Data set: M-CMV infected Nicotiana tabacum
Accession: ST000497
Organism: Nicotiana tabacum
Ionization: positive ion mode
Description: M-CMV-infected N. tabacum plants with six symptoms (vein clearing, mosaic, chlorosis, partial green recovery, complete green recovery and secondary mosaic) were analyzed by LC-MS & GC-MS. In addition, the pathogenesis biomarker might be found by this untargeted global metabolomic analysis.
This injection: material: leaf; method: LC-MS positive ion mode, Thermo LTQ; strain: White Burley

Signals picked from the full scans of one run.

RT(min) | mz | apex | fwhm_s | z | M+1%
2.53 | 300.2 | 7.4e4 | 2 | - | -
2.56 | 181.1 | 8.5e4 | 3 | - | -
2.60 | 102.0 | 1.3e5 | 42 | - | -
2.60 | 304.1 | 9.3e4 | 23 | - | -
2.61 | 198.1 | 2.1e5 | 2 | - | -
2.62 | 197.1 | 6.6e5 | 2 | - | -
2.62 | 96.2 | 2.6e5 | 6 | - | -
2.62 | 195.9 | 1.1e5 | 23 | - | -
2.63 | 404.0 | 2.6e5 | 2 | 1 | 16
2.63 | 409.3 | 7.9e4 | 2 | 1 | 18
2.64 | 170.1 | 7.0e5 | 2 | 1 | 14
2.64 | 191.1 | 3.2e5 | 2 | - | -
2.64 | 187.1 | 1.9e5 | 3 | 1 | 12
2.64 | 192.1 | 8.6e4 | 2 | 1 | 19
2.64 | 360.1 | 8.3e4 | 2 | 1 | 34
2.64 | 291.2 | 7.2e4 | 2 | - | -
2.65 | 169.1 | 3.1e6 | 2 | - | -
2.65 | 168.2 | 4.3e5 | 2 | - | -
2.65 | 359.1 | 1.5e5 | 3 | - | -
2.65 | 324.2 | 6.7e4 | 2 | 1 | 20
2.65 | 254.2 | 6.1e4 | 2 | 1 | 24
2.65 | 329.3 | 9.3e4 | 2 | 1 | 18
2.65 | 375.1 | 6.9e4 | 1 | - | -
2.65 | 353.0 | 6.1e4 | 2 | 1 | 27
2.65 | 376.2 | 5.9e4 | 2 | 1 | 17
2.67 | 185.1 | 8.6e6 | 2 | 1 | 10
2.67 | 369.0 | 1.9e6 | 2 | 1 | 15
2.67 | 207.1 | 8.8e5 | 2 | 1 | 9
2.67 | 391.0 | 7.5e5 | 2 | 1 | 22
2.67 | 368.2 | 4.5e5 | 2 | - | -
2.67 | 623.1 | 1.2e5 | 2 | 1 | 25
2.67 | 184.2 | 6.0e5 | 2 | - | -
2.67 | 201.9 | 5.8e5 | 2 | 1 | 17
2.67 | 390.3 | 2.7e5 | 1 | - | -
2.67 | 201.0 | 1.0e5 | 3 | - | -
2.67 | 606.2 | 7.7e4 | 2 | - | -
2.67 | 622.4 | 6.7e4 | 1 | - | -
2.67 | 385.8 | 6.4e4 | 2 | - | -
2.67 | 367.2 | 6.3e4 | 2 | - | -
2.68 | 206.2 | 8.5e4 | 2 | - | -
2.70 | 347.3 | 5.9e4 | 2 | - | -
2.72 | 95.8 | 1.6e5 | 4 | - | -
2.73 | 163.1 | 2.8e5 | 32 | - | -
2.73 | 344.3 | 7.1e4 | 2 | 1 | 21
2.74 | 195.9 | 8.2e4 | 5 | - | -
2.76 | 272.9 | 9.2e4 | 2 | 1 | 16
2.77 | 200.1 | 2.3e7 | 2 | 1 | 12
2.77 | 202.1 | 7.2e6 | 2 | 1 | 10
2.77 | 398.9 | 7.5e5 | 2 | 1 | 33
2.77 | 400.9 | 5.8e5 | 2 | 1 | 18
2.77 | 222.1 | 1.4e5 | 2 | 1 | 18
2.77 | 398.2 | 1.3e5 | 1 | - | -
2.77 | 478.0 | 1.0e5 | 3 | 1 | 27
2.77 | 851.9 | 7.0e4 | 2 | - | -
2.77 | 224.1 | 6.7e4 | 2 | - | -
2.77 | 508.2 | 5.6e4 | 2 | 1 | 40
2.77 | 477.2 | 5.5e4 | 2 | - | -
2.78 | 331.3 | 9.1e4 | 2 | 1 | 12
2.79 | 102.1 | 1.3e5 | 124 | - | -
2.80 | 430.4 | 6.2e4 | 2 | - | -
2.81 | 358.3 | 6.4e4 | 2 | 1 | 23
2.81 | 186.1 | 5.8e4 | 3 | - | -
2.82 | 96.1 | 2.0e5 | 10 | - | -
2.83 | 406.2 | 9.1e4 | 2 | - | -
2.83 | 411.4 | 6.9e4 | 2 | 1 | 22
2.84 | 169.1 | 1.4e5 | 4 | - | -
2.84 | 370.1 | 1.4e5 | 2 | 1 | 23
2.84 | 312.1 | 1.2e5 | 2 | - | -
2.84 | 266.1 | 6.3e4 | 2 | 1 | 19
2.85 | 252.1 | 8.1e4 | 2 | - | -
2.85 | 257.2 | 7.4e4 | 2 | 1 | 17
2.86 | 420.2 | 2.1e5 | 2 | 1 | 21
2.87 | 425.3 | 8.6e4 | 3 | 1 | 20
2.87 | 188.1 | 8.1e4 | 2 | 1 | 18
2.88 | 288.2 | 2.2e5 | 2 | 1 | 17
2.88 | 293.1 | 7.2e4 | 2 | 1 | 18
2.89 | 388.4 | 7.3e4 | 2 | 1 | 27
2.90 | 204.1 | 1.3e5 | 2 | - | -
2.91 | 312.2 | 1.2e5 | 2 | 1 | 16
2.91 | 700.2 | 9.3e4 | 2 | 1 | 41
2.91 | 705.5 | 5.7e4 | 2 | 1 | 34
2.92 | 217.1 | 5.6e4 | 2 | - | -
2.95 | 365.2 | 9.2e4 | 2 | 1 | 21
2.96 | 96.1 | 2.6e5 | 3 | - | -
2.97 | 377.3 | 2.5e5 | 2 | 1 | 22
2.97 | 399.3 | 7.1e4 | 2 | - | -
2.97 | 124.1 | 6.5e4 | 6 | 1 | 17
2.97 | 214.1 | 7.5e4 | 2 | - | -
2.98 | 244.1 | 6.5e6 | 2 | 1 | 11
2.98 | 246.0 | 6.4e6 | 2 | 1 | 11
2.98 | 488.7 | 3.2e5 | 2 | 1 | 33
2.98 | 486.8 | 1.8e5 | 1 | 1 | 47
2.98 | 490.8 | 1.7e5 | 2 | 1 | 14
2.98 | 266.1 | 1.1e5 | 2 | 1 | 14
2.99 | 268.1 | 8.7e4 | 2 | 1 | 16
3.00 | 374.3 | 7.7e4 | 2 | 1 | 35
3.00 | 231.1 | 5.9e4 | 2 | - | -
3.02 | 387.1 | 6.0e4 | 3 | 1 | 25
3.03 | 196.1 | 4.4e5 | 2 | - | -
3.03 | 197.1 | 3.8e5 | 2 | - | -
3.03 | 198.1 | 1.3e5 | 2 | - | -
3.03 | 218.1 | 7.2e4 | 2 | - | -
3.03 | 219.1 | 6.6e4 | 2 | - | -
3.04 | 432.3 | 1.1e5 | 2 | 1 | 23
3.04 | 519.2 | 6.8e4 | 2 | 1 | 31
3.05 | 406.1 | 2.6e5 | 2 | 1 | 22
3.05 | 411.4 | 1.1e5 | 2 | 1 | 26
3.08 | 182.2 | 7.5e4 | 3 | - | -
3.08 | 162.1 | 6.7e4 | 2 | - | -
3.09 | 370.0 | 7.9e4 | 3 | 1 | 28
3.11 | 401.0 | 6.7e4 | 7 | - | -
3.11 | 201.2 | 1.4e5 | 2 | - | -
3.13 | 423.3 | 1.0e5 | 2 | 1 | 21
3.16 | 536.5 | 5.6e4 | 3 | - | -
3.17 | 537.2 | 2.9e5 | 2 | 1 | 26
3.17 | 559.4 | 8.8e4 | 2 | 1 | 27
3.19 | 193.1 | 1.9e5 | 2 | 1 | 19
3.19 | 400.2 | 6.5e4 | 2 | - | -
3.20 | 272.2 | 7.8e4 | 2 | 1 | 22
3.21 | 688.4 | 1.1e5 | 2 | 1 | 35
3.22 | 234.1 | 8.4e6 | 2 | 1 | 11
3.22 | 217.2 | 1.5e6 | 2 | 1 | 11
3.22 | 455.1 | 4.5e5 | 2 | 1 | 19
3.22 | 239.1 | 3.3e5 | 2 | 1 | 13
3.22 | 704.2 | 1.7e5 | 2 | 1 | 30
3.22 | 449.7 | 5.8e4 | 2 | 1 | 27
3.25 | 188.1 | 2.0e5 | 2 | 1 | 18
3.25 | 210.1 | 6.4e4 | 2 | 1 | 22
3.26 | 266.1 | 5.0e5 | 2 | 1 | 11
3.26 | 271.2 | 1.1e5 | 3 | 1 | 23
3.27 | 172.1 | 9.4e4 | 3 | - | -
3.29 | 236.1 | 8.3e5 | 2 | 1 | 11
3.30 | 241.2 | 8.0e4 | 2 | 1 | 17
3.32 | 225.1 | 8.1e4 | 2 | - | -
3.34 | 321.1 | 2.5e5 | 2 | 1 | 16
3.34 | 343.3 | 1.1e5 | 2 | 1 | 22
3.34 | 96.1 | 2.9e5 | 10 | - | -
3.35 | 704.2 | 2.0e5 | 2 | 1 | 27
3.35 | 688.2 | 1.6e5 | 2 | 1 | 35
3.39 | 321.1 | 1.8e5 | 2 | 1 | 21
3.39 | 343.3 | 5.5e4 | 2 | 1 | 23
3.45 | 151.1 | 1.1e6 | 2 | 1 | 16
3.45 | 303.5 | 5.9e4 | 2 | - | -
3.45 | 150.2 | 9.5e4 | 2 | - | -
3.47 | 197.1 | 1.8e5 | 2 | - | -
3.47 | 192.1 | 9.8e4 | 2 | 1 | 17
3.49 | 95.6 | 1.2e5 | 7 | - | -
3.52 | 390.4 | 3.4e5 | 2 | 1 | 33
3.52 | 326.1 | 6.9e4 | 2 | 1 | 29
3.53 | 389.4 | 4.7e5 | 3 | - | -
3.53 | 388.4 | 5.5e4 | 2 | - | -
3.54 | 218.3 | 7.1e5 | 2 | 1 | 12
3.57 | 315.2 | 8.0e4 | 2 | 1 | 23
3.59 | 166.1 | 6.7e4 | 2 | - | -
3.59 | 411.5 | 6.5e4 | 1 | - | -
3.60 | 203.1 | 4.0e6 | 2 | - | -
3.60 | 182.2 | 1.3e6 | 2 | 1 | 16
3.60 | 204.1 | 1.2e6 | 2 | 1 | 19
3.60 | 235.0 | 7.3e4 | 3 | - | -
3.60 | 198.1 | 1.8e7 | 2 | 1 | 24
3.60 | 181.2 | 5.2e6 | 2 | - | -
3.60 | 180.2 | 1.5e6 | 2 | - | -
3.60 | 383.1 | 4.3e5 | 2 | - | -
3.60 | 384.0 | 2.2e5 | 2 | 1 | 26
3.60 | 179.1 | 1.6e5 | 2 | - | -
3.60 | 136.1 | 1.2e5 | 4 | - | -
3.60 | 415.2 | 7.4e4 | 2 | - | -
3.60 | 219.1 | 7.1e4 | 2 | - | -
3.61 | 197.3 | 2.6e6 | 2 | - | -
3.61 | 202.2 | 4.8e5 | 2 | - | -
3.61 | 135.1 | 4.4e5 | 4 | - | -
3.61 | 262.3 | 3.9e5 | 2 | 1 | 11
3.61 | 377.4 | 3.4e5 | 1 | - | -
3.61 | 151.1 | 1.8e5 | 4 | - | -
3.61 | 382.2 | 1.7e5 | 2 | - | -
3.61 | 378.9 | 1.0e5 | 2 | 1 | 23
3.61 | 446.1 | 8.3e4 | 2 | - | -
3.62 | 196.1 | 1.3e5 | 4 | - | -
3.63 | 134.3 | 6.2e4 | 4 | - | -
3.64 | 700.2 | 1.4e5 | 2 | 1 | 45
3.67 | 322.2 | 1.4e5 | 2 | 1 | 19
3.69 | 823.2 | 1.8e5 | 2 | 1 | 42
3.75 | 371.1 | 3.0e5 | 2 | 1 | 23
3.75 | 393.3 | 2.1e5 | 2 | 1 | 26
3.75 | 209.2 | 5.9e4 | 2 | - | -
3.75 | 522.4 | 2.2e5 | 2 | - | -
3.75 | 523.4 | 1.5e5 | 2 | 1 | 42
3.78 | 839.3 | 1.9e5 | 2 | 1 | 46
3.78 | 838.6 | 6.4e4 | 2 | - | -
3.82 | 96.1 | 2.7e5 | 4 | - | -
3.82 | 316.1 | 7.6e4 | 2 | 1 | 19
3.82 | 321.3 | 6.8e4 | 2 | 1 | 21
3.83 | 150.1 | 6.9e5 | 2 | - | -
3.83 | 151.1 | 2.0e5 | 2 | - | -
3.83 | 299.1 | 5.9e4 | 2 | - | -
3.84 | 167.0 | 7.7e4 | 2 | - | -
3.84 | 180.1 | 2.5e5 | 3 | - | -
3.87 | 254.1 | 1.4e5 | 2 | 1 | 16
3.89 | 821.2 | 7.8e4 | 2 | 1 | 49
3.90 | 457.1 | 2.7e5 | 2 | 1 | 23
3.90 | 479.4 | 1.5e5 | 2 | 1 | 24
3.90 | 473.9 | 1.3e5 | 2 | 1 | 17
3.91 | 395.4 | 1.2e5 | 2 | 1 | 21
3.91 | 373.1 | 1.1e5 | 2 | 1 | 22
3.92 | 194.1 | 2.0e5 | 2 | - | -
3.92 | 171.2 | 3.0e5 | 2 | - | -
3.93 | 228.0 | 1.1e5 | 2 | 1 | 15
3.94 | 319.1 | 6.1e4 | 2 | 1 | 25
3.97 | 206.1 | 3.3e5 | 2 | 1 | 12
3.97 | 211.1 | 1.3e5 | 2 | 1 | 17
4.00 | 301.3 | 2.1e5 | 2 | - | -
4.00 | 324.3 | 1.8e5 | 2 | - | -
4.00 | 300.4 | 1.2e5 | 2 | - | -
4.00 | 302.2 | 9.8e4 | 2 | - | -
4.00 | 625.2 | 9.7e4 | 2 | - | -
4.00 | 325.3 | 9.4e4 | 2 | 1 | 30
4.00 | 626.3 | 8.5e4 | 2 | - | -
4.00 | 319.1 | 7.1e4 | 2 | - | -
4.00 | 303.5 | 5.8e4 | 2 | - | -
4.00 | 195.1 | 8.5e4 | 3 | - | -
4.01 | 190.2 | 8.4e4 | 3 | - | -
4.01 | 172.2 | 6.3e4 | 3 | - | -
4.01 | 264.1 | 5.9e4 | 2 | 1 | 23
4.06 | 95.7 | 2.0e5 | 3 | - | -
4.06 | 459.2 | 7.7e4 | 2 | 1 | 32
4.06 | 823.3 | 3.6e5 | 2 | 1 | 44
4.06 | 845.6 | 1.1e5 | 2 | 1 | 55
4.06 | 548.2 | 5.4e4 | 2 | 1 | 39
4.12 | 181.1 | 3.7e5 | 3 | - | -
4.12 | 821.2 | 3.3e5 | 2 | 1 | 50
4.12 | 843.4 | 1.0e5 | 2 | 1 | 42
4.12 | 244.1 | 6.2e4 | 2 | 1 | 19
4.12 | 838.0 | 5.8e4 | 3 | 1 | 49
4.17 | 278.3 | 5.4e6 | 2 | 1 | 22
4.17 | 548.2 | 2.8e5 | 2 | 1 | 41
4.18 | 553.4 | 8.0e4 | 2 | 1 | 41
4.18 | 547.5 | 7.8e4 | 3 | - | -
4.18 | 209.2 | 7.7e4 | 2 | - | -
4.18 | 531.2 | 6.4e4 | 2 | 1 | 35
4.19 | 348.2 | 8.1e4 | 2 | 1 | 20
4.21 | 342.2 | 3.1e5 | 2 | 1 | 21
4.21 | 207.2 | 9.0e4 | 2 | 1 | 24
4.21 | 407.3 | 7.6e4 | 2 | 1 | 23
4.21 | 200.2 | 5.8e4 | 3 | - | -
4.21 | 402.2 | 5.6e4 | 2 | 1 | 25
4.23 | 212.1 | 1.2e6 | 2 | 1 | 24
4.23 | 195.2 | 1.7e5 | 2 | - | -
4.23 | 194.2 | 6.0e4 | 3 | - | -
4.23 | 217.2 | 5.8e4 | 3 | - | -
4.24 | 187.1 | 6.6e4 | 2 | - | -
4.24 | 250.1 | 5.7e4 | 2 | - | -
4.27 | 549.2 | 9.7e4 | 2 | 1 | 41
4.27 | 95.5 | 7.6e4 | 3 | - | -
4.28 | 450.3 | 1.0e6 | 2 | 1 | 22
4.28 | 455.4 | 5.5e5 | 2 | 1 | 27
4.28 | 954.5 | 7.9e4 | 2 | 1 | 72
4.29 | 96.0 | 2.7e5 | 3 | - | -
4.29 | 246.3 | 2.0e5 | 2 | 1 | 20
4.32 | 290.4 | 9.4e4 | 2 | 1 | 30
4.34 | 359.3 | 1.4e5 | 2 | 1 | 24
4.38 | 372.1 | 9.9e4 | 2 | 1 | 20
4.39 | 190.1 | 6.9e4 | 2 | - | -
4.41 | 95.6 | 1.4e5 | 4 | - | -
4.41 | 105.9 | 5.8e4 | 56 | - | -
4.45 | 807.5 | 1.2e6 | 2 | 1 | 44
4.45 | 829.6 | 3.6e5 | 2 | 1 | 46
4.48 | 954.5 | 1.6e5 | 2 | 1 | 60
4.50 | 598.3 | 5.6e4 | 2 | 1 | 29
4.51 | 363.4 | 9.9e4 | 2 | 1 | 22
4.51 | 305.3 | 9.7e4 | 2 | 1 | 24
4.52 | 347.3 | 5.8e4 | 2 | - | -
4.54 | 403.3 | 1.1e5 | 2 | 1 | 28
4.56 | 374.2 | 1.2e5 | 2 | 1 | 22
4.56 | 420.3 | 7.3e4 | 2 | 1 | 22
4.58 | 470.3 | 2.5e6 | 2 | 1 | 23
4.58 | 475.4 | 8.6e5 | 2 | 1 | 20
4.58 | 394.3 | 3.0e5 | 2 | 1 | 26
4.58 | 399.4 | 1.3e5 | 2 | 1 | 29
4.58 | 453.4 | 1.0e5 | 2 | 1 | 19
4.60 | 288.1 | 2.1e5 | 2 | 1 | 19
4.60 | 293.3 | 1.5e5 | 2 | 1 | 17
4.61 | 199.1 | 1.5e5 | 2 | - | -
4.61 | 805.4 | 1.3e5 | 2 | 1 | 51
4.62 | 227.1 | 2.3e6 | 2 | 1 | 16
4.62 | 434.0 | 5.9e4 | 2 | - | -
4.62 | 226.1 | 7.9e6 | 2 | - | -
4.62 | 209.2 | 9.6e5 | 2 | 1 | 24
4.62 | 208.3 | 5.2e5 | 2 | - | -
4.62 | 231.2 | 3.9e5 | 2 | 1 | 27
4.62 | 207.3 | 8.1e4 | 2 | - | -
4.62 | 434.8 | 6.8e4 | 2 | 1 | 26
4.64 | 473.3 | 6.4e4 | 2 | 1 | 28
4.64 | 967.1 | 6.0e4 | 2 | - | -
4.65 | 490.2 | 8.6e5 | 2 | 1 | 26
4.65 | 96.1 | 5.6e5 | 3 | - | -
4.65 | 495.3 | 1.7e5 | 2 | 1 | 27
4.65 | 390.2 | 8.2e4 | 2 | - | -
4.65 | 391.2 | 5.5e4 | 3 | 1 | 31
4.66 | 502.2 | 1.6e5 | 2 | 1 | 29
4.66 | 507.5 | 1.0e5 | 2 | 1 | 29
4.67 | 314.2 | 1.0e5 | 2 | - | -
4.67 | 331.2 | 8.2e4 | 2 | - | -
4.70 | 466.2 | 7.0e4 | 2 | 1 | 25
4.70 | 471.4 | 6.0e4 | 2 | 1 | 27
4.71 | 479.4 | 6.3e4 | 2 | 1 | 34
4.75 | 507.5 | 2.2e5 | 2 | 1 | 27
4.75 | 502.2 | 1.5e5 | 2 | 1 | 26
4.75 | 287.3 | 6.2e4 | 4 | - | -
4.77 | 805.5 | 4.7e5 | 2 | 1 | 42
4.77 | 827.6 | 1.2e5 | 2 | 1 | 50
4.77 | 216.1 | 6.1e4 | 3 | - | -
4.78 | 274.4 | 4.4e5 | 2 | 1 | 19
4.78 | 479.4 | 6.4e4 | 2 | 1 | 26
4.79 | 318.5 | 1.7e5 | 2 | 1 | 22
4.81 | 214.3 | 5.5e4 | 2 | - | -
4.82 | 96.8 | 1.4e6 | 154 | 1 | 4
4.82 | 361.4 | 6.4e4 | 3 | - | -
4.82 | 346.2 | 1.4e6 | 2 | 1 | 20
4.82 | 351.4 | 5.6e5 | 2 | 1 | 22
4.82 | 213.1 | 5.7e4 | 2 | - | -
4.83 | 158.1 | 1.5e5 | 2 | - | -
4.84 | 310.3 | 7.4e4 | 2 | - | -
4.84 | 315.3 | 5.5e4 | 2 | 1 | 33
4.85 | 244.3 | 5.6e5 | 2 | 1 | 19
4.85 | 266.2 | 1.7e5 | 2 | 1 | 28
4.85 | 268.2 | 6.3e4 | 2 | - | -
4.86 | 186.2 | 1.6e5 | 2 | - | -
4.86 | 288.4 | 6.9e4 | 2 | - | -
4.88 | 228.3 | 6.9e5 | 2 | 1 | 17
4.89 | 282.3 | 3.0e5 | 2 | 1 | 16
4.89 | 250.3 | 7.2e4 | 3 | 1 | 21
4.90 | 95.6 | 1.4e5 | 15 | - | -
4.91 | 93.0 | 6.7e4 | 151 | - | -
4.92 | 288.4 | 1.2e5 | 2 | 1 | 23
4.92 | 372.1 | 6.8e4 | 3 | - | -
4.92 | 377.4 | 5.5e4 | 4 | 1 | 30
4.92 | 287.2 | 2.2e5 | 2 | - | -
4.92 | 345.4 | 1.6e5 | 2 | - | -
4.92 | 322.2 | 7.8e4 | 2 | 1 | 26
4.93 | 340.1 | 7.7e4 | 2 | 1 | 31
4.94 | 393.5 | 5.0e5 | 3 | 1 | 27
4.94 | 388.1 | 1.5e5 | 3 | 1 | 27
4.94 | 303.3 | 1.5e5 | 3 | - | -
4.94 | 197.1 | 8.5e4 | 3 | - | -
4.94 | 195.2 | 5.9e4 | 3 | - | -
4.95 | 348.2 | 5.2e5 | 1 | 1 | 19
4.95 | 404.1 | 4.6e5 | 1 | 1 | 20
4.95 | 353.4 | 2.3e5 | 2 | - | -
4.95 | 291.3 | 1.9e5 | 2 | 1 | 19
4.95 | 354.3 | 1.0e5 | 3 | 1 | 35
4.95 | 409.3 | 7.7e4 | 3 | 1 | 26
4.96 | 387.4 | 6.2e4 | 2 | - | -
4.96 | 409.5 | 5.9e4 | 3 | 1 | 34
4.96 | 225.3 | 3.2e5 | 2 | 1 | 19
4.98 | 302.5 | 7.1e4 | 2 | - | -
4.99 | 507.5 | 7.2e4 | 2 | 1 | 30
4.99 | 502.1 | 6.9e4 | 2 | 1 | 25
5.01 | 183.1 | 6.2e4 | 2 | - | -
5.02 | 345.4 | 1.0e5 | 3 | - | -
5.02 | 316.5 | 6.2e4 | 3 | - | -
5.03 | 287.3 | 1.1e5 | 3 | - | -
5.03 | 355.5 | 6.9e4 | 2 | - | -
5.04 | 361.4 | 3.7e5 | 3 | 1 | 25
5.04 | 356.1 | 4.5e5 | 3 | 1 | 25
5.04 | 311.2 | 2.0e5 | 1 | 1 | 22
5.04 | 317.4 | 6.0e4 | 2 | - | -
5.05 | 330.4 | 9.6e4 | 2 | - | -
5.05 | 483.3 | 6.7e4 | 3 | 1 | 26
5.07 | 328.2 | 2.8e5 | 2 | 1 | 26
5.07 | 333.3 | 1.1e5 | 3 | 1 | 23
5.08 | 95.9 | 2.1e5 | 3 | - | -
5.08 | 275.2 | 1.7e5 | 2 | 1 | 20
5.09 | 631.5 | 9.8e4 | 2 | 1 | 33
5.09 | 626.2 | 8.1e4 | 1 | 1 | 39
5.11 | 343.3 | 1.8e5 | 2 | - | -
5.12 | 332.2 | 5.1e5 | 2 | 1 | 21
5.12 | 337.3 | 3.3e5 | 2 | - | -
5.12 | 345.4 | 2.3e5 | 2 | - | -
5.12 | 287.3 | 1.7e5 | 2 | - | -
5.12 | 436.4 | 7.3e4 | 2 | - | -
5.12 | 441.4 | 5.6e4 | 2 | - | -
5.13 | 294.2 | 9.8e4 | 2 | - | -
5.13 | 432.1 | 2.0e6 | 2 | 1 | 22
5.13 | 437.4 | 3.7e5 | 2 | 1 | 24
5.13 | 248.2 | 1.4e5 | 2 | 1 | 21
5.13 | 751.9 | 8.9e4 | 2 | 1 | 46
5.13 | 850.9 | 5.7e4 | 2 | 1 | 64
5.14 | 303.2 | 4.3e5 | 2 | 1 | 31
5.14 | 338.1 | 1.9e5 | 2 | 1 | 35
5.14 | 305.3 | 1.7e5 | 3 | - | -
5.14 | 652.2 | 1.1e5 | 3 | 1 | 39
5.14 | 657.5 | 9.8e4 | 2 | 1 | 42
5.14 | 757.1 | 8.0e4 | 1 | 1 | 45
5.14 | 663.1 | 6.9e4 | 1 | - | -
5.14 | 799.7 | 6.2e4 | 2 | 1 | 48
5.14 | 330.3 | 5.8e4 | 2 | - | -
5.15 | 343.3 | 3.1e5 | 2 | 1 | 27
5.16 | 612.3 | 7.0e4 | 2 | 1 | 37
5.16 | 617.5 | 5.5e4 | 2 | 1 | 35
5.16 | 640.2 | 8.3e5 | 2 | 1 | 32
